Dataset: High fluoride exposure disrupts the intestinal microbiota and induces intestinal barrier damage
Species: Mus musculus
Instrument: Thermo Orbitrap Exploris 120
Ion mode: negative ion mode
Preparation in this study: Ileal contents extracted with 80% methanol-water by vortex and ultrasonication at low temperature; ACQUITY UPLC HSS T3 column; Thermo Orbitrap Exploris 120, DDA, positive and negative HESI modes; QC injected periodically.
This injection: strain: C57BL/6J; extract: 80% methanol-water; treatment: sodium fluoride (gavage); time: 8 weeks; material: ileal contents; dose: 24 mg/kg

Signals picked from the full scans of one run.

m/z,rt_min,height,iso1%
289.9437,1.80,3.2e6,11
419.0455,1.80,3.0e6,23
301.9694,1.80,8.7e5,14
217.0294,1.80,5.3e5,-
215.0323,1.80,1.6e6,-
235.0719,1.80,1.4e6,13
431.0762,1.80,6.5e5,-
344.1340,1.80,5.3e5,19
583.1167,1.80,5.2e5,-
270.1089,1.80,5.1e5,-
367.1235,1.80,4.5e5,-
351.0040,1.80,4.3e5,20
291.9407,1.81,2.0e6,-
205.0713,1.81,1.1e6,9
217.1189,1.82,3.8e6,9
428.0664,1.82,4.6e5,-
187.0608,1.82,5.8e5,10
88.9878,1.85,2.5e6,-
115.0398,1.88,4.8e5,-
75.0086,1.93,1.6e6,-
88.9878,1.97,1.7e6,-
409.0329,2.01,4.5e5,20
88.9879,2.02,1.9e6,-
201.1240,2.03,1.0e6,11
88.9879,2.04,1.5e6,-
146.9383,2.07,1.5e6,-
88.9878,2.09,1.4e6,-
112.9854,2.09,5.7e5,-
225.0876,2.11,2.9e6,-
88.9878,2.12,1.3e6,-
217.1190,2.18,6.4e5,13
146.9383,2.23,1.6e6,-
187.8606,2.27,3.3e6,-
259.1294,2.28,4.3e5,12
288.1559,2.29,5.5e5,15
75.0086,2.30,1.5e6,-
88.9879,2.31,1.2e6,-
190.9280,2.31,3.5e6,-
96.9599,2.32,8.6e5,-
88.9879,2.33,1.6e6,-
75.0086,2.33,1.5e6,-
180.8993,2.34,5.1e5,-
357.0786,2.34,6.7e5,-
214.8796,2.35,9.8e5,-
336.8580,2.35,6.3e5,-
96.9599,2.36,8.1e5,-
207.8364,2.37,6.4e5,-
198.9360,2.37,6.8e5,-
88.9878,2.39,1.2e6,-
75.0086,2.41,1.5e6,-
88.9879,2.43,1.1e6,-
96.9599,2.45,7.0e5,-
189.8577,2.47,2.1e6,-
205.8393,2.47,6.5e5,-
382.0994,2.50,9.6e5,-
201.1241,2.50,5.1e5,12
96.9599,2.53,6.6e5,-
287.0330,2.54,5.6e5,11
88.9879,2.58,1.0e6,-
96.9599,2.61,5.9e5,-
88.9879,2.63,1.1e6,-
227.1397,2.64,1.7e6,12
96.9599,2.67,5.7e5,-
380.1552,2.69,6.8e5,18
207.9308,2.69,5.3e5,-
149.0275,2.72,6.1e5,-
195.8105,2.73,1.6e6,-
199.8046,2.73,9.4e5,-
277.1188,2.73,7.4e5,-
197.8076,2.75,1.9e6,-
259.1294,2.77,8.3e5,13
194.0455,2.80,6.2e5,-
235.9256,2.83,1.4e6,-
75.0086,2.84,1.6e6,-
184.0611,2.85,6.4e5,10
164.8358,2.87,5.7e5,-
206.0455,2.88,1.3e6,-
244.1298,2.88,6.5e5,10
447.1864,2.88,4.7e5,27
227.1033,2.89,1.8e6,11
160.8417,2.89,1.8e6,3
229.1553,2.90,3.3e6,12
880.3350,2.90,1.1e6,76
112.9854,2.90,6.7e5,-
865.3299,2.91,5.1e5,77
346.1610,2.92,1.2e6,14
799.3088,2.94,9.0e5,77
784.3036,2.94,5.0e5,68
316.1508,2.94,9.3e5,15
341.0902,2.94,4.8e5,14
473.1340,2.96,5.2e5,24
302.1351,2.97,1.4e6,11
239.9968,2.97,9.3e5,11
279.0842,2.98,1.9e6,10
359.0974,3.00,1.2e6,16
227.1397,3.00,2.7e6,11
330.1664,3.01,1.5e6,16
360.1403,3.01,6.0e5,14
381.1394,3.01,4.8e5,19
447.1136,3.02,1.5e6,23
251.1033,3.02,1.1e6,12
176.0384,3.02,5.0e5,-
388.1716,3.02,4.4e5,16
472.1579,3.04,1.4e6,22
350.1350,3.04,5.0e5,17
638.1717,3.04,4.3e5,29
676.2685,3.04,7.0e5,34
278.1141,3.04,6.6e5,16
619.2472,3.04,5.6e5,36
359.0613,3.04,4.2e5,16
562.2259,3.05,4.6e5,26
505.2044,3.05,4.6e5,23
302.1351,3.05,1.0e6,11
415.0807,3.06,1.5e6,18
245.1138,3.07,2.5e6,11
778.3727,3.07,2.2e6,42
229.1553,3.07,2.5e6,13
322.1401,3.07,1.1e6,16
332.1245,3.07,1.1e6,18
552.1429,3.07,6.1e5,20
415.1824,3.08,1.1e6,17
445.1341,3.08,1.1e6,23
496.2039,3.08,9.6e5,29
519.2663,3.08,9.8e5,24
346.1610,3.08,4.4e5,-
349.0118,3.09,1.2e6,-
219.0869,3.09,1.1e6,12
261.0069,3.10,1.4e6,12
330.1663,3.10,1.0e6,14
348.1192,3.10,7.3e5,23
497.0674,3.10,5.4e5,25
227.1033,3.10,1.8e6,12
611.2612,3.10,1.6e6,35
707.3355,3.10,1.1e6,38
239.0588,3.10,1.0e6,16
607.1867,3.10,9.9e5,31
249.0875,3.10,8.1e5,17
204.0796,3.10,5.2e5,-
665.1803,3.10,2.3e6,39
429.1533,3.10,1.5e6,26
507.0963,3.10,1.2e6,29
271.0694,3.10,1.0e6,11
351.1293,3.10,7.1e5,-
572.1877,3.10,6.1e5,32
868.2620,3.10,4.5e5,82
335.1347,3.10,4.3e5,-
293.1500,3.11,1.2e6,-
161.0815,3.11,6.7e5,-
710.1778,3.11,4.5e5,34
230.9964,3.11,1.1e6,-
227.1396,3.12,2.0e6,14
284.1609,3.12,4.8e5,16
313.0922,3.12,2.0e6,15
293.0777,3.12,6.7e5,15
332.0437,3.12,5.1e5,-
158.0819,3.13,1.3e6,-
246.9912,3.13,1.2e6,9
402.1216,3.13,9.7e5,-
324.0223,3.13,8.9e5,15
288.1558,3.13,6.3e5,15
502.0464,3.13,4.4e5,-
235.1083,3.13,1.4e6,12
284.1246,3.13,1.0e6,15
321.0643,3.13,5.0e5,15
265.1188,3.13,4.8e5,-
261.1270,3.13,4.6e5,-
356.1453,3.13,4.3e5,-
530.1507,3.13,4.2e5,-
404.0743,3.14,1.6e6,19
343.9621,3.14,7.9e5,15
188.9859,3.14,1.0e6,7
389.0715,3.14,8.1e5,17
345.0751,3.14,7.4e5,13
431.0934,3.14,6.3e5,17
291.0980,3.15,2.6e6,15
361.1427,3.16,2.1e6,16
75.0086,3.16,1.5e6,-
645.3088,3.16,1.6e6,38
628.2342,3.16,5.7e5,32
274.0385,3.17,1.6e6,11
551.2345,3.17,6.2e5,32
342.1298,3.17,5.1e5,-
241.1189,3.17,1.8e6,13
87.0086,3.17,1.8e6,7
128.0350,3.17,1.5e6,-
322.1249,3.17,9.3e5,12
281.1114,3.17,8.9e5,12
295.1060,3.17,6.8e5,13
573.1847,3.17,6.2e5,34
541.2476,3.17,5.4e5,27
293.0693,3.17,4.5e5,-
224.0560,3.18,2.9e6,-
342.1660,3.18,9.5e5,16
359.0543,3.18,8.9e5,16
302.0332,3.18,8.0e5,12
455.1760,3.18,6.2e5,21
293.1137,3.18,5.4e5,15
539.2346,3.18,1.3e6,25
337.1499,3.19,5.0e5,19
395.1549,3.19,2.1e6,21
